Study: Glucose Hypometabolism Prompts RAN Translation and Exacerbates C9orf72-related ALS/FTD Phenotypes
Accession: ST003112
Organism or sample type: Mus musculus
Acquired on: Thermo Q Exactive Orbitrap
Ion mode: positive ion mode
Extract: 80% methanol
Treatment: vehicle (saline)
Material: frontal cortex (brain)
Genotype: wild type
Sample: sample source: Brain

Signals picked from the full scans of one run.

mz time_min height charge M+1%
153.065 0.39 2.9e4 - -
170.128 1.06 4.4e4 - -
265.176 1.42 4.1e4 - -
100.112 1.56 2.0e5 1 7
104.107 1.77 1.6e5 - -
554.174 1.86 4.0e4 1 58
628.192 1.86 3.9e4 1 43
702.210 1.88 2.9e4 - -
434.311 1.90 4.5e5 1 24
421.315 1.90 3.4e4 - -
78.825 1.90 2.9e4 - -
864.035 1.92 3.7e4 - -
480.155 1.92 3.0e4 - -
523.668 1.95 2.1e5 3 49
434.947 1.95 1.6e5 - -
553.018 1.95 1.2e5 - -
732.960 1.95 9.9e4 - -
841.520 1.95 9.4e4 2 69
596.376 1.95 7.9e4 3 59
684.200 1.95 5.0e4 1 56
553.352 1.95 4.5e4 - -
611.051 1.95 2.6e4 3 147
81.327 1.95 2.5e4 - -
83.717 1.95 2.3e4 - -
775.481 1.97 4.7e5 2 81
537.674 1.97 4.0e5 3 81
797.494 1.97 2.7e5 2 76
552.350 1.97 2.4e5 3 103
666.921 1.97 1.9e5 - -
819.507 1.97 1.7e5 2 72
567.025 1.97 1.6e5 3 90
581.700 1.97 1.2e5 3 72
73.990 1.97 5.6e4 - -
78.826 1.97 5.3e4 - -
449.347 1.97 5.3e4 - -
78.881 1.97 3.7e4 - -
81.271 1.97 3.6e4 - -
646.382 1.97 3.3e4 - -
409.279 1.97 2.5e4 - -
71.488 1.99 1.3e5 - -
509.327 1.99 1.1e5 - -
73.934 1.99 9.4e4 - -
76.380 1.99 7.2e4 - -
349.257 1.99 5.3e4 - -
76.435 1.99 5.3e4 - -
863.533 1.99 4.8e4 - -
758.218 1.99 3.4e4 - -
424.325 1.99 2.8e4 - -
508.992 2.01 3.4e5 - -
304.174 2.01 1.7e5 1 16
435.281 2.01 9.0e4 3 51
71.544 2.01 7.0e4 - -
155.106 2.01 5.9e4 - -
667.422 2.01 5.4e4 - -
345.223 2.01 4.9e4 - -
71.487 2.01 4.7e4 - -
131.085 2.01 4.7e4 - -
73.933 2.01 3.9e4 - -
76.379 2.01 3.2e4 - -
71.543 2.01 2.6e4 - -
71.599 2.01 2.4e4 - -
236.200 2.03 4.5e5 1 19
195.137 2.03 4.1e5 1 16
366.283 2.03 4.0e5 1 20
442.335 2.03 3.4e5 1 23
450.291 2.03 2.5e5 - -
313.197 2.03 2.4e5 1 12
310.257 2.03 8.0e4 - -
960.591 2.03 7.9e4 - -
398.240 2.03 6.8e4 - -
75.044 2.03 6.5e4 - -
689.435 2.03 5.8e4 - -
645.881 2.03 5.5e4 - -
623.868 2.03 5.3e4 2 59
259.189 2.03 5.2e4 - -
371.239 2.03 5.1e4 - -
689.907 2.03 4.8e4 - -
667.894 2.03 4.7e4 2 62
286.273 2.03 4.2e4 - -
733.461 2.03 3.8e4 - -
505.409 2.03 3.5e4 - -
169.122 2.03 3.3e4 - -
141.090 2.03 2.8e4 - -
458.957 2.03 2.7e4 - -
390.210 2.03 2.5e4 - -
73.989 2.03 2.4e4 - -
389.249 2.05 3.8e5 1 19
289.236 2.05 2.0e5 1 19
310.221 2.05 1.9e5 - -
324.237 2.05 1.8e5 1 20
230.174 2.05 1.1e5 - -
149.096 2.05 7.4e4 - -
87.044 2.05 7.1e4 - -
245.174 2.05 6.5e4 - -
296.205 2.05 6.2e4 - -
227.163 2.05 5.9e4 - -
293.231 2.05 5.4e4 - -
279.179 2.05 4.2e4 - -
323.241 2.05 3.9e4 - -
601.855 2.05 3.9e4 - -
382.278 2.05 3.7e4 - -
315.176 2.05 3.4e4 - -
137.096 2.05 3.1e4 - -
168.945 2.05 2.5e4 - -
222.169 2.08 4.5e5 1 10
340.268 2.08 1.9e5 1 17
293.194 2.08 1.5e5 - -
145.122 2.08 9.8e4 - -
181.122 2.08 9.6e4 - -
296.242 2.08 6.9e4 - -
468.302 2.08 6.5e4 - -
316.319 2.08 6.1e4 - -
253.178 2.08 5.6e4 - -
221.153 2.08 4.4e4 - -
331.299 2.08 3.5e4 - -
467.299 2.10 4.2e5 2 45
250.200 2.10 3.1e5 - -
322.184 2.10 2.1e5 1 17
423.273 2.10 1.9e5 2 52
163.111 2.10 9.2e4 - -
332.314 2.10 6.9e4 - -
534.843 2.10 6.4e4 - -
872.538 2.10 5.7e4 - -
157.122 2.10 4.8e4 - -
258.169 2.10 4.6e4 - -
279.215 2.10 4.4e4 - -
961.593 2.10 4.0e4 - -
316.210 2.10 4.0e4 - -
319.167 2.10 2.8e4 - -
445.286 2.12 2.8e5 2 40
265.200 2.12 2.7e5 1 12
282.226 2.12 2.6e5 - -
278.158 2.12 2.3e5 - -
292.174 2.12 9.6e4 - -
235.153 2.12 9.3e4 - -
740.461 2.12 8.7e4 - -
187.096 2.12 6.7e4 - -
222.184 2.12 6.5e4 - -
512.830 2.12 5.6e4 - -
240.231 2.12 5.6e4 - -
275.148 2.12 5.3e4 - -
101.059 2.12 4.5e4 - -
327.140 2.12 3.4e4 - -
249.169 2.14 2.8e5 1 10
271.114 2.14 1.8e5 - -
383.262 2.14 1.7e5 1 30
401.260 2.14 1.6e5 2 40
332.295 2.14 1.1e5 - -
191.163 2.14 9.9e4 - -
379.247 2.14 9.0e4 2 43
283.114 2.14 8.2e4 - -
183.077 2.14 7.8e4 - -
255.061 2.14 7.4e4 - -
285.145 2.14 5.4e4 - -
264.179 2.14 4.1e4 - -
340.231 2.14 4.0e4 - -
242.174 2.14 3.8e4 - -
231.158 2.14 3.4e4 - -
370.259 2.14 3.2e4 - -
255.157 2.14 3.2e4 - -
458.330 2.14 2.7e4 - -
400.289 2.16 2.7e5 1 20
266.195 2.16 2.6e5 - -
228.195 2.16 2.3e5 1 19
113.059 2.16 2.3e5 - -
207.158 2.16 2.1e5 - -
280.114 2.16 1.8e5 - -
251.196 2.16 1.6e5 - -
224.185 2.16 1.5e5 - -
241.104 2.16 9.4e4 - -
455.187 2.16 8.3e4 - -
271.150 2.16 8.0e4 - -
272.132 2.16 7.5e4 - -
123.080 2.16 6.1e4 - -
347.181 2.16 6.1e4 - -
220.169 2.16 5.6e4 - -
916.564 2.16 5.0e4 - -
209.153 2.16 3.6e4 - -
302.143 2.16 3.5e4 - -
352.248 2.16 3.2e4 - -
219.122 2.18 3.7e5 - -
173.080 2.18 2.2e5 - -
290.295 2.18 1.2e5 - -
302.267 2.18 8.8e4 - -
115.075 2.18 6.6e4 - -
200.164 2.18 6.5e4 - -
784.486 2.18 5.8e4 - -
155.070 2.18 5.3e4 - -
312.217 2.18 5.0e4 - -
212.200 2.18 5.0e4 - -
258.153 2.18 4.3e4 - -
250.178 2.18 4.2e4 - -
175.132 2.21 3.7e5 - -
117.091 2.21 2.4e5 - -
289.140 2.21 1.7e5 - -
208.169 2.21 1.6e5 - -
261.132 2.21 1.5e5 - -
608.383 2.21 1.4e5 1 32
214.179 2.21 1.2e5 - -
696.435 2.21 1.0e5 1 29
